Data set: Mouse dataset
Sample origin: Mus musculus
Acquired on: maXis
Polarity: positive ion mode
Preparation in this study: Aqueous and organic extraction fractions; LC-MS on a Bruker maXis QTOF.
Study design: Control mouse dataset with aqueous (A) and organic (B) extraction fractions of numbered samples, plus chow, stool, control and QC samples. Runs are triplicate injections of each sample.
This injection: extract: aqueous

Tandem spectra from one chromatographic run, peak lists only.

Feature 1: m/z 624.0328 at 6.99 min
{"MZ": [393.9697, 477.9891, 540.0055, 558.0175, 622.0292], "int": [31, 50, 126, 43, 999]}

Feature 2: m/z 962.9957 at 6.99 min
{"MZ": [102.0574, 120.0783, 129.1017, 136.0755, 145.0998, 147.0633, 187.0729, 201.1210, 215.1364, 246.1123, 255.2093, 343.1830, 423.3636, 441.3699, 491.2321, 500.2478, 507.1307, 523.0815, 591.2886, 652.3272, 787.0488, 928.1824], "int": [356, 433, 705, 720, 365, 359, 374, 526, 377, 343, 359, 334, 467, 480, 411, 430, 999, 498, 442, 387, 390, 362]}

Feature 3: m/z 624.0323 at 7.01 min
{"MZ": [477.9872, 540.0047, 558.0170, 622.0292], "int": [41, 101, 36, 999]}

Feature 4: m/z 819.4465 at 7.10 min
{"MZ": [101.0693, 120.0812, 129.1020, 136.0749, 159.0894, 173.1273, 185.0925, 186.1230, 187.1442, 197.1282, 273.1288, 284.1584, 342.2214, 356.2271, 361.0771, 445.2283, 538.2607, 544.2473, 607.8232, 676.8400, 689.3190, 819.4471], "int": [69, 152, 204, 95, 83, 142, 106, 77, 90, 79, 70, 69, 74, 72, 116, 69, 69, 78, 76, 69, 67, 999]}

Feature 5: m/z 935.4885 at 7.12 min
{"MZ": [120.0802, 129.1028, 136.0746, 144.0745, 159.0745, 173.1264, 181.1007, 187.1052, 199.1096, 201.1306, 229.0815, 244.0954, 246.1077, 258.1076, 292.1313, 357.1432, 477.1198, 478.1160, 553.3150, 708.8928, 709.3264, 935.4967], "int": [161, 360, 172, 151, 151, 254, 140, 156, 157, 156, 152, 239, 150, 176, 145, 157, 376, 146, 148, 171, 151, 999]}

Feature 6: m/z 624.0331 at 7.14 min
{"MZ": [477.9880, 540.0049, 558.0165, 622.0286, 624.0316], "int": [47, 127, 38, 999, 34]}

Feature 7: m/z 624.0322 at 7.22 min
{"MZ": [477.9904, 540.0051, 558.0165, 622.0292], "int": [52, 116, 37, 999]}

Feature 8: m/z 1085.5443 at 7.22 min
{"MZ": [101.0753, 104.0536, 120.0816, 129.0996, 136.0728, 141.0171, 145.0507, 147.1196, 159.0853, 163.0589, 173.1260, 203.1738, 216.1013, 244.0953, 357.1523, 405.3467, 423.3594, 424.3622, 441.3744, 567.4050, 581.3796, 1007.4714], "int": [96, 104, 100, 154, 96, 151, 220, 99, 96, 186, 120, 140, 102, 251, 121, 220, 999, 311, 157, 170, 115, 107]}

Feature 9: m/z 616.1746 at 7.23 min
{"MZ": [147.1133, 167.0892, 175.1488, 294.1941, 316.1770, 348.9698, 383.3363, 395.2598, 403.0719, 462.2775, 484.2403, 502.2463, 541.2798, 543.1367, 555.1622, 557.1602, 558.1618, 559.1629, 563.2938, 571.1906, 614.1733, 616.1740], "int": [51, 29, 29, 29, 28, 27, 31, 28, 28, 27, 29, 30, 32, 35, 52, 391, 191, 41, 28, 35, 88, 999]}

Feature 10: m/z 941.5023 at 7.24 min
{"MZ": [129.0559, 129.1040, 136.0762, 141.0186, 147.0643, 159.0293, 173.1249, 177.1653, 201.1203, 203.1774, 205.1497, 245.1882, 269.2301, 421.3428, 423.3631, 424.3650, 439.3557, 440.3539, 441.3689, 442.3756, 597.3600, 811.3762], "int": [284, 999, 254, 598, 302, 365, 325, 348, 240, 296, 275, 282, 284, 897, 651, 361, 976, 375, 907, 384, 338, 282]}

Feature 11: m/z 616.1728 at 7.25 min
{"MZ": [131.0859, 215.1389, 232.0967, 299.1399, 402.2012, 498.1544, 520.2413, 520.2712, 524.7757, 536.1248, 540.0096, 541.2844, 555.1729, 556.1848, 556.2730, 557.1600, 558.0253, 558.1704, 559.1609, 602.1692, 614.1799, 616.1753], "int": [39, 42, 38, 34, 42, 49, 67, 67, 34, 34, 37, 38, 47, 41, 36, 376, 36, 137, 45, 34, 80, 999]}

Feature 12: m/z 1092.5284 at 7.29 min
{"MZ": [110.0735, 120.0794, 127.0375, 129.1029, 145.0492, 155.0779, 171.0768, 173.1303, 228.1297, 331.1017, 365.3234, 393.3524, 405.3538, 423.3587, 465.2855, 507.1295, 601.4025, 803.7465, 871.9709, 872.4609, 959.5964, 1092.5374], "int": [97, 107, 83, 145, 112, 95, 71, 92, 77, 72, 70, 71, 105, 185, 103, 335, 72, 71, 75, 77, 93, 999]}

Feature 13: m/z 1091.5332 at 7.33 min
{"MZ": [120.0792, 127.0425, 129.1036, 145.0475, 159.0923, 173.1263, 184.0726, 202.0853, 228.1378, 244.0906, 311.1367, 331.0959, 353.1760, 405.3511, 423.3625, 424.3691, 445.1286, 507.1328, 834.6989, 981.4753, 992.9883, 1091.5332], "int": [114, 90, 73, 77, 103, 73, 94, 75, 68, 72, 69, 79, 78, 93, 77, 77, 69, 234, 90, 123, 77, 999]}

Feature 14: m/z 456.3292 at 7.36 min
{"MZ": [95.0847, 107.0822, 121.1093, 130.1670, 145.1020, 149.0435, 149.0921, 163.1519, 181.1250, 187.1465, 207.1360, 231.1348, 231.2078, 249.1491, 272.0557, 277.2152, 278.2176, 347.0910, 353.1965, 379.2600, 440.3259, 456.3299], "int": [162, 203, 180, 137, 184, 166, 191, 197, 139, 168, 143, 323, 182, 228, 147, 218, 238, 141, 155, 164, 168, 999]}

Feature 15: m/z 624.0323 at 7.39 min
{"MZ": [475.9926, 477.9861, 540.0051, 558.0136, 622.0286], "int": [31, 47, 123, 34, 999]}

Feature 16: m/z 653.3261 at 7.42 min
{"MZ": [120.0813, 131.0973, 199.0249, 203.1312, 209.0927, 233.1699, 240.1363, 244.1716, 337.2296, 373.1848, 445.2899, 448.2410, 477.2941, 478.3003, 479.3101, 480.3141, 495.3073, 502.9506, 521.2938, 616.1735, 622.0314, 653.3276], "int": [74, 74, 95, 87, 103, 73, 73, 82, 96, 80, 74, 85, 999, 110, 301, 157, 141, 81, 76, 179, 78, 367]}

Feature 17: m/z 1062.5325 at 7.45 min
{"MZ": [136.0716, 138.0553, 145.0473, 198.1308, 201.1218, 216.0933, 227.1028, 242.1460, 243.1371, 277.1212, 289.0580, 373.2033, 424.3676, 477.1230, 478.1213, 538.2481, 546.2593, 837.2306, 912.3521, 915.7336, 975.4376, 1062.5275], "int": [498, 326, 415, 288, 457, 295, 340, 446, 402, 299, 337, 337, 409, 999, 463, 326, 337, 288, 302, 312, 312, 927]}

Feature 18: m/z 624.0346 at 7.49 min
{"MZ": [477.9882, 540.0059, 558.0139, 622.0289], "int": [50, 117, 38, 999]}

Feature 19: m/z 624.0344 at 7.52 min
{"MZ": [477.9882, 540.0052, 558.0138, 622.0291], "int": [53, 125, 47, 999]}

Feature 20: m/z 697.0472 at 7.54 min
{"MZ": [136.0746, 143.0817, 172.0749, 175.1195, 195.0791, 197.1247, 215.1362, 229.1266, 242.1495, 243.1318, 293.1122, 302.1315, 314.1601, 317.1897, 415.2155, 431.2295, 471.2268, 488.2517, 489.2547, 559.2915, 560.2877, 672.3745], "int": [415, 256, 235, 327, 221, 231, 373, 231, 840, 898, 220, 224, 184, 190, 217, 312, 190, 803, 192, 999, 200, 667]}

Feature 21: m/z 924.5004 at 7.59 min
{"MZ": [129.1028, 141.0173, 156.0734, 157.1303, 159.1105, 170.0634, 177.1685, 215.1379, 216.1019, 242.1510, 284.1204, 369.1780, 405.3480, 406.3579, 423.3615, 424.3608, 486.2774, 500.2611, 538.2596, 918.5168, 922.0059, 922.9831], "int": [407, 232, 232, 236, 245, 230, 266, 230, 255, 232, 225, 240, 466, 308, 999, 230, 236, 257, 520, 261, 263, 228]}

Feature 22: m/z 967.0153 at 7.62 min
{"MZ": [120.0786, 172.0697, 242.1478, 243.1080, 243.1330, 243.1383, 269.1221, 272.1133, 314.1408, 316.1438, 332.1617, 343.1946, 355.2343, 356.1977, 371.1905, 464.2712, 484.2732, 647.3298, 760.4203, 761.4254, 861.4553, 914.4868], "int": [258, 272, 999, 480, 421, 285, 425, 241, 406, 243, 277, 237, 469, 294, 306, 243, 546, 441, 466, 252, 344, 277]}

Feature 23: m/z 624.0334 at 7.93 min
{"MZ": [455.9855, 477.9889, 540.0045, 558.0143, 622.0283], "int": [31, 52, 127, 40, 999]}

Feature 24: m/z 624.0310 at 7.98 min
{"MZ": [477.9888, 540.0054, 558.0139, 622.0289], "int": [39, 108, 35, 999]}

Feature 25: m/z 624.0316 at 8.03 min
{"MZ": [393.9689, 475.9929, 477.9886, 540.0051, 558.0157, 622.0281], "int": [40, 33, 50, 117, 36, 999]}

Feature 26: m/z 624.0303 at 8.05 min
{"MZ": [477.9888, 540.0039, 558.0142, 622.0289], "int": [38, 123, 41, 999]}

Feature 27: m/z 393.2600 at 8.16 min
{"MZ": [140.9987, 152.9909, 156.0859, 163.0849, 163.1612, 170.9966, 175.1500, 184.0755, 192.9336, 206.9945, 232.0605, 247.9371, 250.9448, 271.9673, 297.9817, 313.9482, 329.9962, 355.9547, 361.1537, 373.9615, 391.2423, 393.2593], "int": [160, 157, 147, 150, 150, 187, 150, 150, 152, 152, 172, 184, 187, 191, 155, 150, 187, 165, 169, 231, 378, 999]}

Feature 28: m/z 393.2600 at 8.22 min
{"MZ": [136.9376, 139.1097, 149.0216, 156.0312, 200.0302, 202.1468, 219.9412, 238.8875, 245.0588, 260.2061, 262.9840, 288.9804, 289.1530, 289.9759, 329.1824, 331.8055, 333.1627, 351.0251, 351.9952, 356.9939, 391.2449, 393.2574], "int": [127, 117, 115, 109, 147, 109, 122, 111, 115, 122, 113, 109, 118, 135, 115, 131, 142, 115, 118, 133, 167, 999]}

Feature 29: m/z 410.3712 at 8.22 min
{"MZ": [114.0923, 147.1151, 153.1250, 226.2175, 229.1941, 250.2122, 264.2339, 319.1531, 321.2074, 333.3109, 337.2046, 338.3447, 348.3253, 349.3243, 350.3416, 358.3058, 359.3115, 367.3701, 376.3201, 377.3145, 378.3241, 393.3438], "int": [110, 161, 127, 115, 109, 119, 119, 109, 165, 159, 126, 231, 438, 154, 160, 199, 122, 116, 999, 255, 136, 214]}

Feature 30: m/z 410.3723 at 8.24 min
{"MZ": [145.0999, 149.1299, 161.1362, 167.1448, 175.1463, 205.1919, 224.1940, 229.1992, 250.2233, 252.2327, 333.3080, 338.3435, 347.3175, 348.3265, 358.3020, 367.3586, 368.3714, 376.3175, 377.3198, 393.3504, 394.3536, 410.3708], "int": [134, 150, 144, 137, 212, 159, 194, 159, 144, 215, 300, 165, 144, 281, 154, 220, 154, 999, 364, 174, 157, 351]}

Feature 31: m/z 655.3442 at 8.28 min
{"MZ": [104.1031, 113.0015, 170.1128, 187.0686, 245.1150, 247.1101, 249.0033, 321.0975, 346.1169, 437.6963, 454.1235, 465.4492, 468.1969, 473.1860, 477.2969, 479.3077, 480.3208, 504.0540, 543.5629, 588.8192, 622.0287, 655.3366], "int": [138, 134, 128, 166, 126, 132, 136, 134, 140, 126, 146, 126, 144, 146, 177, 999, 445, 132, 128, 136, 221, 528]}

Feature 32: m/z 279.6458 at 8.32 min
{"MZ": [98.9849, 104.1055, 110.9777, 124.9990, 126.0003, 128.9845, 136.9302, 154.9421, 162.9467, 166.0604, 172.9468, 180.9562, 181.0244, 181.9593, 184.0728, 185.0786, 189.0445, 192.9528, 198.9677, 210.9688, 228.9814, 240.0986], "int": [156, 195, 201, 822, 129, 211, 371, 130, 695, 285, 108, 255, 228, 115, 999, 112, 121, 120, 121, 126, 129, 461]}

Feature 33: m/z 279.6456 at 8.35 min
{"MZ": [97.9684, 98.9834, 110.9746, 112.9934, 118.9221, 125.0000, 133.0322, 136.9314, 153.0179, 162.9456, 166.0629, 172.9551, 180.9552, 181.0228, 184.0723, 185.0801, 186.0734, 198.9692, 222.0856, 240.0333, 240.1007, 263.1325], "int": [148, 144, 385, 208, 206, 780, 135, 411, 208, 235, 254, 224, 174, 276, 999, 238, 136, 192, 158, 213, 375, 161]}

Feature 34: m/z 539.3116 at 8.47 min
{"MZ": [104.1070, 146.9804, 184.0730, 240.0979, 337.2718, 439.2165, 455.1866, 473.1982, 483.2451, 484.2467, 502.3244, 503.3278], "int": [174, 253, 86, 67, 175, 65, 33, 47, 999, 119, 34, 37]}

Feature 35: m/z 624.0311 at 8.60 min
{"MZ": [393.9696, 475.9927, 477.9881, 540.0042, 558.0139, 622.0286], "int": [31, 31, 67, 113, 40, 999]}

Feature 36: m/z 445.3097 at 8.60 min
{"MZ": [98.9741, 106.0663, 129.0681, 136.9322, 153.0598, 178.1299, 224.0541, 241.9749, 260.0136, 275.1437, 276.0093, 295.1570, 305.1455, 332.0376, 350.1309, 372.9120, 408.0016, 426.2633, 427.6780, 442.3887, 443.3499, 445.3116], "int": [99, 84, 74, 119, 68, 71, 84, 70, 93, 76, 82, 87, 78, 77, 81, 74, 72, 84, 88, 74, 104, 999]}

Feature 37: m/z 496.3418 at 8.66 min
{"MZ": [104.1076, 125.0001, 184.0744, 185.0762, 313.2728, 478.3280, 496.3394], "int": [205, 84, 999, 67, 54, 44, 198]}

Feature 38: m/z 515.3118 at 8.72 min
{"MZ": [104.1067, 146.9811, 162.9456, 184.0722, 313.2724, 415.2224, 459.2464, 460.2484, 478.3311], "int": [279, 195, 40, 50, 242, 43, 999, 143, 78]}

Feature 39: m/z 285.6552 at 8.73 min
{"MZ": [91.0531, 104.1051, 112.9887, 118.9186, 124.9977, 130.0240, 131.0263, 132.0013, 136.9300, 149.0321, 154.9393, 162.9468, 163.0123, 166.0585, 184.0726, 192.9539, 201.0730, 207.0631, 210.9630, 224.1036, 250.0974, 268.9887], "int": [103, 367, 798, 475, 285, 129, 113, 103, 501, 120, 144, 246, 161, 120, 999, 357, 118, 101, 343, 146, 121, 116]}

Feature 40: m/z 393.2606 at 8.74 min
{"MZ": [124.9592, 149.1359, 150.0267, 151.9685, 163.0038, 166.0825, 184.9811, 188.9952, 193.0054, 227.9495, 230.0062, 231.9725, 239.0059, 279.9746, 290.9698, 297.0997, 308.9886, 311.2016, 337.2044, 351.3832, 359.6725, 393.2609], "int": [93, 85, 102, 96, 88, 85, 82, 91, 114, 85, 88, 87, 92, 93, 87, 91, 92, 82, 98, 91, 92, 999]}

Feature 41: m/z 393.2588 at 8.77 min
{"MZ": [104.1086, 107.9665, 111.0654, 121.0239, 142.9645, 149.0314, 160.0694, 181.0235, 181.0878, 201.1605, 226.9920, 234.9892, 249.9526, 261.0994, 274.9370, 276.9870, 280.1544, 297.9880, 331.9505, 341.1877, 391.2481, 393.2602], "int": [83, 84, 85, 106, 87, 82, 91, 128, 92, 79, 95, 84, 80, 80, 88, 87, 82, 131, 79, 79, 118, 999]}

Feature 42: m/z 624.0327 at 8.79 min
{"MZ": [477.9880, 540.0064, 558.0160, 622.0287], "int": [40, 108, 36, 999]}

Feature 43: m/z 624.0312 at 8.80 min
{"MZ": [477.9892, 540.0059, 558.0153, 622.0288], "int": [43, 110, 45, 999]}

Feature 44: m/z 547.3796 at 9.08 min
{"MZ": [104.1063, 120.0757, 123.1194, 175.1199, 184.0731, 185.0735, 276.0423, 301.9969, 314.1384, 317.1722, 339.0406, 339.2863, 364.9456, 398.0968, 422.7204, 455.1817, 459.2220, 459.2339, 473.1894, 485.2641, 486.2653, 547.3824], "int": [98, 52, 54, 54, 338, 60, 50, 49, 56, 49, 50, 59, 53, 57, 49, 71, 64, 57, 73, 75, 134, 999]}

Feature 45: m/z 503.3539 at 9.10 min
{"MZ": [104.1059, 157.1045, 189.1676, 195.0791, 211.2162, 213.0395, 223.0037, 226.9500, 236.0521, 266.9688, 291.2758, 315.9507, 330.0821, 363.2936, 365.3010, 379.2567, 401.1723, 422.0251, 428.2337, 459.2447, 473.1057, 503.3519], "int": [40, 43, 47, 43, 45, 42, 46, 41, 40, 40, 40, 45, 43, 73, 136, 45, 40, 53, 43, 54, 45, 999]}

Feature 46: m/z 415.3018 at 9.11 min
{"MZ": [110.0757, 135.0761, 154.9417, 167.0223, 169.9752, 198.0479, 211.1439, 215.9893, 217.1051, 228.9090, 229.0853, 229.9309, 261.9458, 269.0377, 319.1978, 324.1358, 325.6640, 337.2116, 339.2385, 344.9736, 401.0686, 415.3008], "int": [35, 37, 37, 38, 36, 34, 42, 46, 35, 43, 37, 36, 39, 38, 35, 43, 40, 52, 40, 35, 49, 999]}

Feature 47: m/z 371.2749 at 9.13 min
{"MZ": [112.8872, 133.1046, 147.9667, 159.9989, 168.9803, 201.1605, 201.9743, 202.9427, 247.9272, 268.9985, 270.9868, 271.9294, 280.0378, 281.1847, 294.9348, 300.9291, 317.9880, 336.1190, 336.8747, 355.9493, 371.2771], "int": [64, 63, 71, 59, 72, 60, 60, 58, 75, 63, 65, 77, 65, 60, 69, 59, 62, 60, 79, 57, 999]}

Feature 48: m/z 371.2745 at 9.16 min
{"MZ": [116.0749, 119.0897, 151.1086, 163.1204, 175.0242, 192.8865, 201.8611, 216.0039, 225.0800, 228.9662, 229.9309, 243.9365, 247.9342, 250.8879, 270.2307, 276.9808, 308.9816, 309.9462, 338.3300, 351.2003, 353.9433, 371.2751], "int": [63, 77, 65, 62, 71, 90, 69, 63, 63, 71, 66, 64, 149, 65, 108, 109, 67, 66, 66, 65, 87, 999]}

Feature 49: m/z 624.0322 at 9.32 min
{"MZ": [477.9878, 540.0052, 558.0157, 622.0288], "int": [45, 124, 46, 999]}

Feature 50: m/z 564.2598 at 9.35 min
{"MZ": [129.1042, 136.9336, 154.9425, 184.0718, 192.9562, 210.9725, 219.0890, 326.0960, 380.2364, 451.2396, 459.2145, 459.7148, 460.2160, 461.2206, 468.2207, 469.7265, 477.2296, 478.2302, 495.2374, 520.2618, 534.2476, 564.2572], "int": [148, 208, 204, 210, 290, 212, 176, 148, 152, 150, 809, 170, 354, 160, 232, 154, 999, 338, 346, 258, 228, 160]}

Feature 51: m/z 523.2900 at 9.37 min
{"MZ": [98.9844, 104.1068, 124.9996, 155.0103, 173.0200, 184.0730, 185.0748, 267.2663, 341.3040, 342.3054, 354.2989, 421.2687, 477.2239, 506.3574], "int": [36, 134, 66, 106, 60, 999, 44, 40, 750, 58, 85, 42, 33, 53]}

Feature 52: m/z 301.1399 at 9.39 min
{"MZ": [104.1087, 112.9902, 118.9206, 125.0008, 131.0006, 136.9302, 137.0075, 138.9373, 154.9406, 159.1918, 162.9480, 163.0149, 172.9516, 184.0728, 187.2277, 192.9575, 194.9738, 210.9644, 228.9755, 230.9902, 240.0962, 299.3469], "int": [93, 129, 351, 85, 68, 999, 60, 62, 429, 55, 127, 74, 173, 385, 75, 280, 97, 242, 209, 68, 56, 64]}

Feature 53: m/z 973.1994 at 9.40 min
{"MZ": [104.1078, 136.0746, 243.1310, 285.1480, 328.1960, 329.1973, 341.3006, 356.1907, 360.1930, 406.1978, 431.2295, 488.2520, 489.2580, 524.3676, 525.3749, 544.2600, 559.2897, 672.3712, 801.4164, 871.9794, 914.5078, 915.5135], "int": [375, 434, 382, 382, 390, 266, 585, 399, 360, 270, 286, 999, 327, 811, 458, 255, 801, 421, 696, 443, 416, 325]}

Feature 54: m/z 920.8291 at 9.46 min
{"MZ": [136.0759, 157.0975, 186.0843, 215.1358, 229.1276, 243.1074, 243.1320, 257.1247, 301.1373, 328.1991, 356.1974, 415.2199, 427.2374, 485.7678, 535.3115, 552.3080, 556.2938, 591.8395, 656.8733, 737.9061, 871.9938, 872.4766], "int": [999, 291, 381, 284, 341, 504, 409, 428, 337, 320, 478, 363, 342, 295, 404, 279, 351, 402, 539, 290, 295, 281]}

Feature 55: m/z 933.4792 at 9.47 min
{"MZ": [129.1012, 136.0754, 143.1185, 157.0976, 161.0832, 169.1341, 183.1161, 186.0856, 197.1280, 228.1341, 229.1292, 254.1488, 257.1228, 257.1633, 258.1214, 285.1570, 311.1845, 328.1953, 329.1938, 356.1882, 360.1875, 933.4849], "int": [279, 406, 223, 440, 230, 534, 247, 321, 383, 557, 285, 230, 999, 244, 276, 446, 317, 642, 338, 738, 272, 404]}

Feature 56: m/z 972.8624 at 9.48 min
{"MZ": [104.1089, 136.0735, 246.1532, 257.1234, 271.1744, 328.2003, 341.3005, 356.1937, 360.1871, 488.2539, 489.2567, 535.7990, 559.2950, 560.2955, 656.3862, 672.3739, 673.3765, 801.4193, 871.4774, 914.4990, 915.5242, 970.5323], "int": [383, 368, 333, 263, 283, 441, 308, 289, 304, 999, 250, 265, 840, 289, 304, 455, 273, 662, 244, 329, 329, 343]}

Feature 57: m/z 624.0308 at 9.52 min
{"MZ": [393.9693, 477.9894, 540.0055, 558.0179, 622.0285, 624.0338], "int": [35, 66, 127, 56, 999, 34]}

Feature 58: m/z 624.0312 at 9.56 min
{"MZ": [477.9895, 540.0034, 558.0168, 622.0284], "int": [52, 108, 47, 999]}

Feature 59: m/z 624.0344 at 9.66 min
{"MZ": [477.9888, 540.0046, 558.0143, 622.0286], "int": [43, 113, 37, 999]}

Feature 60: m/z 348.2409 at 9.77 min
{"MZ": [103.0240, 112.0278, 121.1006, 131.0004, 136.1237, 149.0131, 165.1756, 171.0042, 179.1403, 223.0488, 226.1772, 230.1258, 237.2215, 293.1785, 294.1816, 311.1873, 312.1945, 313.1927, 321.3068, 329.1976, 341.0040, 346.2723], "int": [120, 519, 106, 716, 109, 196, 117, 118, 286, 466, 117, 196, 182, 490, 376, 999, 337, 112, 204, 382, 107, 123]}
